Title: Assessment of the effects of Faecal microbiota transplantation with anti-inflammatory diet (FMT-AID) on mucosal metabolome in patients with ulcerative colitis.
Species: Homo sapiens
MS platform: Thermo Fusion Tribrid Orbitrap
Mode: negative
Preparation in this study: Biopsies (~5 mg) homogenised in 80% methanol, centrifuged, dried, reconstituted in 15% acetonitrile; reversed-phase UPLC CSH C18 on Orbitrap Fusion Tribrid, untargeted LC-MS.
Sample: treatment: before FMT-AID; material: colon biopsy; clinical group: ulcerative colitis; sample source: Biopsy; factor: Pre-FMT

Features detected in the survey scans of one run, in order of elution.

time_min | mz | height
8.72 | 180.0666 | 6.4e3
8.72 | 155.0016 | 6.1e3
8.75 | 372.9016 | 3.4e4
8.75 | 231.0516 | 3.3e4
8.75 | 440.8891 | 2.8e4
8.75 | 183.0299 | 1.4e4
8.75 | 313.1195 | 1.3e4
8.75 | 187.0400 | 1.2e4
8.75 | 389.1820 | 9.8e3
8.75 | 153.0031 | 8.1e3
8.75 | 232.9352 | 6.9e3
8.75 | 113.0606 | 6.7e3
8.75 | 436.8772 | 6.3e3
8.78 | 446.9060 | 4.5e4
8.78 | 173.9261 | 3.1e4
8.78 | 663.3290 | 1.8e4
8.78 | 266.0180 | 1.7e4
8.78 | 207.0662 | 1.3e4
8.78 | 160.9765 | 1.3e4
8.78 | 357.1921 | 9.8e3
8.78 | 288.9366 | 9.3e3
8.78 | 203.0019 | 7.9e3
8.81 | 405.1921 | 6.3e4
8.81 | 223.0956 | 5.5e4
8.81 | 301.0719 | 3.2e4
8.81 | 213.0153 | 1.9e4
8.81 | 582.8811 | 1.1e4
8.81 | 159.9468 | 6.9e3
8.84 | 91.0130 | 4.1e4
8.84 | 269.0457 | 3.2e4
8.84 | 265.1083 | 2.7e4
8.84 | 299.0526 | 2.3e4
8.84 | 180.8996 | 1.7e4
8.84 | 379.1878 | 1.6e4
8.84 | 259.1553 | 1.1e4
8.84 | 176.9520 | 1.0e4
8.84 | 145.9416 | 1.0e4
8.84 | 388.8741 | 6.9e3
8.87 | 293.1608 | 5.5e4
8.87 | 213.1133 | 2.6e4
8.87 | 189.9316 | 2.3e4
8.87 | 257.1661 | 1.9e4
8.87 | 368.8898 | 1.4e4
8.87 | 218.9723 | 1.2e4
8.87 | 116.9259 | 7.9e3
8.87 | 357.1670 | 7.8e3
8.87 | 302.6336 | 7.3e3
8.87 | 240.9288 | 6.8e3
8.87 | 237.0770 | 6.7e3
8.90 | 248.9805 | 9.3e4
8.90 | 328.9039 | 3.3e4
8.90 | 378.2036 | 3.1e4
8.90 | 185.0384 | 2.3e4
8.90 | 322.8869 | 1.9e4
8.90 | 215.9218 | 1.5e4
8.90 | 114.9897 | 1.3e4
8.90 | 413.2183 | 1.1e4
8.90 | 237.0305 | 1.1e4
8.90 | 409.2237 | 1.0e4
8.90 | 408.2161 | 9.6e3
8.90 | 171.9469 | 8.3e3
8.90 | 356.9899 | 7.8e3
8.90 | 355.1763 | 7.2e3
8.90 | 142.9288 | 7.1e3
8.90 | 442.8941 | 6.1e3
8.93 | 223.0977 | 7.4e4
8.93 | 300.0388 | 5.5e4
8.93 | 421.1871 | 3.8e4
8.93 | 472.2375 | 2.9e4
8.93 | 255.0413 | 2.6e4
8.93 | 302.1975 | 2.3e4
8.93 | 385.1871 | 2.0e4
8.93 | 300.0287 | 1.7e4
8.93 | 435.0060 | 1.4e4
8.93 | 428.9892 | 1.2e4
8.93 | 411.2390 | 1.1e4
8.93 | 240.0807 | 8.2e3
8.93 | 246.9366 | 7.6e3
8.93 | 114.0559 | 7.6e3
8.93 | 74.7575 | 5.9e3
8.96 | 367.0185 | 9.4e4
8.96 | 194.9243 | 4.6e4
8.96 | 329.1906 | 4.3e4
8.96 | 240.0515 | 3.0e4
8.96 | 407.2079 | 2.6e4
8.96 | 345.2284 | 2.3e4
8.96 | 299.0416 | 1.9e4
8.96 | 257.1396 | 1.8e4
8.96 | 193.9917 | 1.7e4
8.96 | 299.0882 | 1.3e4
8.96 | 248.0725 | 1.0e4
8.99 | 140.9860 | 6.8e4
8.99 | 154.9904 | 4.7e4
8.99 | 828.4523 | 2.4e4
8.99 | 450.2071 | 2.2e4
8.99 | 283.1042 | 1.5e4
8.99 | 237.0985 | 1.1e4
8.99 | 298.9762 | 1.0e4
8.99 | 303.2179 | 9.2e3
8.99 | 116.9310 | 7.9e3
8.99 | 240.0751 | 7.7e3
9.02 | 166.0509 | 3.1e4
9.02 | 287.1502 | 3.0e4
9.02 | 225.1133 | 2.7e4
9.02 | 148.9187 | 2.4e4
9.02 | 508.8766 | 1.8e4
9.02 | 299.9192 | 1.6e4
9.02 | 195.0663 | 1.4e4
9.02 | 141.0556 | 9.6e3
9.02 | 125.0243 | 8.9e3
9.02 | 323.1246 | 7.9e3
9.02 | 100.9226 | 6.5e3
9.04 | 483.2350 | 7.7e4
9.04 | 395.1825 | 6.4e4
9.04 | 253.1083 | 5.7e4
9.04 | 384.9355 | 4.6e4
9.04 | 372.2294 | 4.4e4
9.04 | 209.0820 | 3.2e4
9.04 | 198.9316 | 2.9e4
9.04 | 452.9230 | 2.4e4
9.04 | 112.9726 | 9.4e3
9.04 | 420.9069 | 8.6e3
9.04 | 301.2021 | 7.6e3
9.04 | 116.9148 | 7.0e3
9.07 | 102.9566 | 6.3e4
9.07 | 418.2351 | 6.3e4
9.07 | 226.9661 | 2.7e4
9.07 | 179.0713 | 2.6e4
9.07 | 257.0491 | 2.5e4
9.07 | 514.8935 | 2.4e4
9.07 | 283.1553 | 2.0e4
9.07 | 262.9119 | 1.8e4
9.07 | 306.9192 | 1.8e4
9.07 | 300.9023 | 1.5e4
9.07 | 520.9105 | 1.2e4
9.07 | 261.0883 | 1.2e4
9.07 | 342.2288 | 1.2e4
9.07 | 197.0203 | 1.1e4
9.07 | 458.8618 | 1.1e4
9.07 | 464.8787 | 1.0e4
9.07 | 109.0293 | 9.0e3
9.07 | 231.1603 | 8.2e3
9.07 | 398.8868 | 8.0e3
9.07 | 116.9421 | 7.7e3
9.07 | 325.9066 | 7.2e3
9.10 | 417.2133 | 3.5e4
9.10 | 143.0712 | 2.0e4
9.10 | 394.8910 | 1.9e4
9.10 | 390.8745 | 1.6e4
9.10 | 304.0465 | 1.4e4
9.10 | 589.3037 | 1.4e4
9.10 | 281.1760 | 1.2e4
9.10 | 383.2077 | 1.1e4
9.10 | 207.9676 | 9.3e3
9.10 | 159.9792 | 9.1e3
9.10 | 334.9067 | 8.6e3
9.10 | 130.9835 | 7.6e3
9.13 | 378.9186 | 9.9e4
9.13 | 316.9480 | 9.8e4
9.13 | 169.0869 | 9.5e4
9.13 | 325.1660 | 7.2e4
9.13 | 289.0696 | 3.7e4
9.13 | 230.9970 | 3.5e4
9.13 | 113.9888 | 3.2e4
9.13 | 316.2131 | 3.0e4
9.13 | 396.8913 | 2.2e4
9.13 | 613.2937 | 1.9e4
9.13 | 309.1747 | 1.6e4
9.13 | 267.0876 | 1.6e4
9.13 | 130.9288 | 1.4e4
9.13 | 287.6120 | 1.3e4
9.13 | 264.0516 | 1.0e4
9.13 | 374.9067 | 1.0e4
9.13 | 257.9191 | 1.0e4
9.13 | 285.1709 | 9.4e3
9.13 | 375.2754 | 8.7e3
9.13 | 266.9192 | 8.6e3
9.13 | 90.9954 | 8.2e3
9.16 | 173.1183 | 7.9e4
9.16 | 260.9164 | 4.8e4
9.16 | 91.0129 | 3.8e4
9.16 | 625.2620 | 3.1e4
9.16 | 185.1183 | 2.4e4
9.16 | 104.9537 | 2.2e4
9.16 | 326.9035 | 2.0e4
9.16 | 238.9318 | 2.0e4
9.16 | 255.0728 | 1.9e4
9.16 | 232.9148 | 1.8e4
9.16 | 203.1289 | 1.4e4
9.16 | 330.8993 | 1.3e4
9.16 | 273.1710 | 1.2e4
9.16 | 413.2547 | 1.1e4
9.16 | 328.8896 | 9.3e3
9.16 | 297.2436 | 9.2e3
9.16 | 269.2124 | 8.9e3
9.16 | 104.9288 | 8.6e3
9.16 | 196.9219 | 7.3e3
9.19 | 393.1664 | 9.2e4
9.19 | 241.1447 | 5.2e4
9.19 | 237.1136 | 5.0e4
9.19 | 225.1497 | 4.2e4
9.19 | 199.1340 | 2.6e4
9.19 | 371.2439 | 2.5e4
9.19 | 257.0820 | 1.1e4
9.19 | 68.9955 | 9.9e3
9.19 | 266.0532 | 7.4e3
9.22 | 289.1059 | 8.1e4
9.22 | 227.1290 | 7.7e4
9.22 | 357.0933 | 6.3e4
9.22 | 357.0619 | 2.6e4
9.22 | 181.9917 | 9.4e3
9.22 | 159.9469 | 8.3e3
9.25 | 278.1530 | 6.4e4
9.25 | 378.1511 | 4.8e4
9.25 | 297.1346 | 3.0e4
9.25 | 221.1184 | 1.9e4
9.25 | 335.1017 | 1.9e4
9.25 | 353.1975 | 1.7e4
9.25 | 297.1708 | 1.7e4
9.25 | 130.9279 | 1.5e4
9.25 | 208.9216 | 9.0e3
9.25 | 244.0618 | 8.2e3
9.28 | 272.1869 | 8.1e4
9.28 | 367.2128 | 7.3e4
9.28 | 187.0070 | 5.6e4
9.28 | 431.2288 | 5.6e4
9.28 | 437.2158 | 4.4e4
9.28 | 411.2390 | 4.1e4
9.28 | 471.2425 | 2.7e4
9.28 | 188.9515 | 2.4e4
9.28 | 389.1739 | 2.2e4
9.28 | 279.1238 | 1.9e4
9.28 | 190.9486 | 1.7e4
9.28 | 415.2341 | 1.6e4
9.28 | 271.1553 | 1.5e4
9.28 | 405.2051 | 1.3e4
9.28 | 450.2992 | 7.5e3
9.31 | 804.5770 | 5.7e4
9.31 | 294.1842 | 5.4e4
9.31 | 91.0130 | 3.8e4
9.31 | 462.2992 | 3.7e4
9.31 | 235.0977 | 2.5e4
9.31 | 211.1340 | 2.1e4
9.31 | 302.6338 | 1.3e4
9.31 | 112.9877 | 1.2e4
9.31 | 328.1623 | 1.2e4
9.31 | 367.1587 | 1.1e4
9.31 | 429.2495 | 1.1e4
9.31 | 588.3312 | 9.9e3
9.31 | 100.9445 | 9.4e3
9.31 | 224.0619 | 9.3e3
9.31 | 115.9342 | 8.3e3
9.34 | 177.0920 | 5.1e4
9.34 | 189.1285 | 1.8e4
9.37 | 269.1396 | 1.0e5
9.37 | 658.1729 | 7.1e4
9.37 | 682.1500 | 5.5e4
9.37 | 487.1926 | 5.0e4
9.37 | 293.1797 | 4.9e4
9.37 | 524.2788 | 3.7e4
9.37 | 426.2265 | 3.6e4
9.37 | 327.2178 | 3.6e4
9.37 | 481.1758 | 3.4e4
9.37 | 209.0820 | 3.1e4
9.37 | 464.3148 | 2.4e4
9.37 | 238.0722 | 2.3e4
9.37 | 301.1658 | 1.8e4
9.37 | 409.2236 | 1.6e4
9.37 | 213.9639 | 1.1e4
9.37 | 72.9929 | 1.1e4
9.37 | 180.0666 | 9.0e3
9.41 | 233.1184 | 3.7e4
9.41 | 421.2213 | 3.3e4
9.41 | 91.0057 | 2.8e4
9.41 | 393.2283 | 2.6e4
9.41 | 195.1027 | 2.0e4
9.41 | 307.1552 | 1.9e4
9.43 | 241.1446 | 3.9e4
9.43 | 173.5380 | 3.8e4
9.43 | 223.1340 | 2.5e4
9.43 | 267.1604 | 1.9e4
9.46 | 420.3415 | 9.6e4
9.46 | 227.0481 | 6.9e4
9.46 | 420.1895 | 2.7e4
9.46 | 420.2193 | 2.5e4
9.46 | 229.0451 | 2.3e4
9.46 | 374.2604 | 2.3e4
9.46 | 420.2862 | 1.8e4
9.46 | 358.2130 | 1.5e4
9.46 | 472.2219 | 1.1e4
9.46 | 130.9464 | 9.8e3
9.46 | 341.1609 | 8.2e3
9.49 | 280.0617 | 8.6e4
9.49 | 256.1919 | 7.5e4
9.49 | 187.1339 | 6.7e4
9.49 | 191.1077 | 4.6e4
9.49 | 394.2966 | 4.1e4
9.49 | 105.0623 | 3.4e4
9.49 | 451.2455 | 3.2e4
9.49 | 105.1880 | 2.3e4
9.49 | 105.3130 | 1.5e4
9.49 | 509.2992 | 1.5e4
9.49 | 99.0622 | 1.3e4
9.49 | 318.3535 | 9.3e3
9.49 | 93.5610 | 8.6e3
9.52 | 464.2766 | 6.3e4
9.52 | 417.9674 | 4.3e4
9.52 | 422.5525 | 4.3e4
9.52 | 315.1815 | 3.8e4
9.52 | 420.2813 | 3.2e4
9.52 | 796.5072 | 2.6e4
9.52 | 374.2581 | 2.0e4
9.52 | 105.0634 | 1.7e4
9.52 | 419.3069 | 1.5e4
9.52 | 420.2103 | 1.2e4
9.52 | 472.2121 | 1.1e4
9.55 | 311.1862 | 4.0e4
9.58 | 221.1547 | 9.5e4
9.58 | 377.1584 | 6.0e4
9.58 | 684.4235 | 5.6e4
9.58 | 227.1290 | 5.5e4
9.58 | 329.1527 | 5.2e4
9.58 | 355.1763 | 3.8e4
9.58 | 255.0795 | 3.3e4
9.58 | 788.4749 | 1.0e4
9.58 | 478.2555 | 7.7e3
9.61 | 210.0772 | 5.0e4
9.61 | 700.4371 | 4.4e4
9.61 | 397.2596 | 3.6e4
9.61 | 377.2335 | 3.3e4
9.61 | 640.4005 | 2.8e4
9.61 | 714.4527 | 2.5e4
9.61 | 337.1659 | 2.3e4
9.61 | 393.1016 | 1.9e4
9.61 | 447.1656 | 1.6e4
9.61 | 209.1547 | 1.5e4
9.61 | 299.1865 | 1.2e4
9.64 | 315.1967 | 8.1e4
9.64 | 169.1233 | 6.6e4
9.64 | 280.0828 | 4.0e4
9.64 | 325.2020 | 3.5e4
9.64 | 504.2021 | 2.7e4
9.64 | 355.2490 | 2.0e4
9.64 | 353.2002 | 1.7e4
9.64 | 251.1291 | 1.4e4
9.64 | 481.2989 | 1.3e4
9.64 | 339.1816 | 1.3e4
9.64 | 673.4086 | 1.0e4
9.64 | 116.9420 | 7.6e3
9.67 | 173.5387 | 5.3e4
9.67 | 434.2659 | 2.0e4
9.67 | 271.0727 | 1.8e4
9.67 | 315.1277 | 9.9e3
9.70 | 255.1603 | 5.2e4
9.70 | 259.1917 | 3.6e4
9.70 | 255.1213 | 2.5e4
9.70 | 307.1916 | 2.0e4
9.70 | 287.1866 | 2.0e4
9.70 | 305.1760 | 1.8e4
9.70 | 568.2666 | 1.4e4
9.70 | 326.2338 | 1.4e4
9.70 | 232.9319 | 1.4e4
9.70 | 159.9468 | 1.1e4
9.70 | 411.2752 | 1.1e4
9.70 | 457.1905 | 8.4e3
9.73 | 227.1653 | 9.5e4
9.73 | 397.1869 | 9.0e4
9.73 | 425.3022 | 6.6e4
9.73 | 231.1603 | 6.4e4
9.73 | 702.4858 | 4.9e4
9.73 | 179.0713 | 4.6e4
9.73 | 172.9579 | 3.2e4
9.73 | 570.3685 | 3.0e4
9.73 | 218.9635 | 2.7e4
9.73 | 357.2648 | 1.9e4
9.73 | 329.1970 | 1.6e4
9.73 | 338.1432 | 1.5e4
9.73 | 247.1704 | 1.5e4
9.73 | 558.3334 | 1.2e4
9.73 | 544.2678 | 1.2e4
9.73 | 637.3531 | 1.1e4
9.73 | 342.1827 | 1.0e4
9.73 | 102.9377 | 9.0e3
9.73 | 257.1396 | 8.7e3
9.76 | 229.1810 | 1.8e4
9.76 | 199.0976 | 1.1e4
9.76 | 213.0153 | 1.1e4
9.79 | 307.1550 | 1.5e4
9.79 | 201.1133 | 1.1e4
9.79 | 229.0540 | 9.2e3
9.82 | 535.2662 | 7.9e4
9.82 | 431.1843 | 5.4e4
9.82 | 213.1496 | 3.6e4
9.82 | 351.1814 | 3.1e4
9.82 | 427.1580 | 1.2e4
9.82 | 315.2178 | 9.3e3
9.82 | 229.1447 | 9.2e3
9.85 | 267.1238 | 8.4e4
9.85 | 337.2386 | 7.0e4
9.85 | 428.2137 | 4.2e4
